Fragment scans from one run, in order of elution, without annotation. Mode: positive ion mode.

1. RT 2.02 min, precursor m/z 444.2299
peak_mz,Rel. Int.
130.058,14.6
147.083,29.5
169.140,5.0
173.134,22.0
198.127,6.5
227.106,14.6
229.157,6.2
244.132,100.0
245.137,15.2

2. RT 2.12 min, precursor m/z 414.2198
peak_mz,Rel. Int.
129.108,4.2
130.057,10.5
143.123,10.0
147.083,27.1
183.155,12.8
197.133,6.4
199.117,3.1
211.149,5.7
227.108,22.0
228.111,3.2
244.133,100.0
245.137,13.0
316.189,3.5

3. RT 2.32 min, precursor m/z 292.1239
peak_mz,Rel. Int.
118.073,22.4
119.056,10.6
130.072,10.8
132.087,13.1
136.084,12.1
142.073,5.0
143.084,4.8
144.085,16.1
146.065,61.7
147.071,6.6
159.096,11.8
170.065,11.7
188.076,100.0
189.081,16.0

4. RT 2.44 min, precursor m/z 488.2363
peak_mz,Rel. Int.
104.061,29.5
130.056,21.3
147.082,66.8
181.104,24.6
183.155,100.0
184.159,14.6
201.112,56.3
211.150,56.7
217.138,11.9
229.109,53.1
244.133,31.3
245.132,15.0
260.167,52.0
341.185,23.8
342.188,67.4
343.194,13.8
357.216,66.4
358.217,17.5

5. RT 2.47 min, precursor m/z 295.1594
peak_mz,Rel. Int.
91.061,33.5
92.064,4.1
118.072,7.4
119.056,44.2
120.069,4.1
121.072,3.6
136.082,100.0
137.083,17.9

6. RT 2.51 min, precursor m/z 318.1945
peak_mz,Rel. Int.
102.098,17.9
114.098,24.2
123.123,6.1
159.120,100.0
160.123,10.6
316.212,5.2

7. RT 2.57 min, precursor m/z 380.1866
peak_mz,Rel. Int.
112.094,9.0
127.093,11.8
130.057,13.7
136.081,4.6
147.084,6.2
155.085,8.0
183.135,4.2
200.156,13.8
212.109,5.4
213.092,8.9
227.119,8.4
255.113,18.1
272.141,100.0
273.140,9.8
315.182,42.1
316.185,10.9
375.184,29.6
376.186,7.9

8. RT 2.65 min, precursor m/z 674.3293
peak_mz,Rel. Int.
147.083,8.6
227.108,4.4
233.133,13.8
234.136,2.5
244.134,100.0
245.136,13.3
261.128,7.1
268.168,6.5
407.195,5.8
504.246,7.8
505.249,2.8

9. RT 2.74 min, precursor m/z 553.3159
peak_mz,Rel. Int.
130.057,2.3
147.082,12.3
169.138,2.3
183.154,9.7
211.149,22.4
212.152,3.3
227.108,5.8
244.134,100.0
245.137,10.6
292.208,2.7
310.214,4.0
343.201,2.9

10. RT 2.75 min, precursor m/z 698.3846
peak_mz,Rel. Int.
183.155,36.7
199.113,7.8
211.149,39.8
215.143,8.3
217.124,54.2
218.125,6.0
268.170,20.4
294.185,18.1
312.196,100.0
313.199,16.6
318.168,38.5
319.172,5.9
365.222,6.8
383.232,12.5
482.298,6.7
510.292,6.4
528.303,24.1
529.307,5.8

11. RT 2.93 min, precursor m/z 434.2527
peak_mz,Rel. Int.
129.108,50.0
141.110,15.2
147.083,33.5
169.130,17.3
216.139,30.0
217.135,28.6
227.110,21.9
244.133,100.0
245.134,22.8
247.115,48.1
256.170,23.3
263.141,22.5
270.183,17.4
297.196,25.2
315.207,29.4
353.220,17.7
369.257,15.5
428.286,17.7

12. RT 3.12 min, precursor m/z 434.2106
peak_mz,Rel. Int.
110.078,62.2
120.087,19.1
129.109,52.9
166.070,18.4
176.123,33.5
202.114,12.3
207.152,21.6
223.159,11.2
226.124,28.6
234.130,14.9
235.126,16.1
251.154,14.4
263.143,100.0
264.147,15.2
302.157,14.3
337.158,11.5
351.250,12.3
355.169,14.5

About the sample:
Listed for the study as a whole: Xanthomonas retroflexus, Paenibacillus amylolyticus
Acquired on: microTOF LC
Preparation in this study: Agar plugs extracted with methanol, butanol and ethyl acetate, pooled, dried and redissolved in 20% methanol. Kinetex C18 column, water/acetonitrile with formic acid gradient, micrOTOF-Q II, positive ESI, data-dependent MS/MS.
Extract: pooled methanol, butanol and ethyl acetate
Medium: 50% tryptic soy agar
Time: 24 h
Data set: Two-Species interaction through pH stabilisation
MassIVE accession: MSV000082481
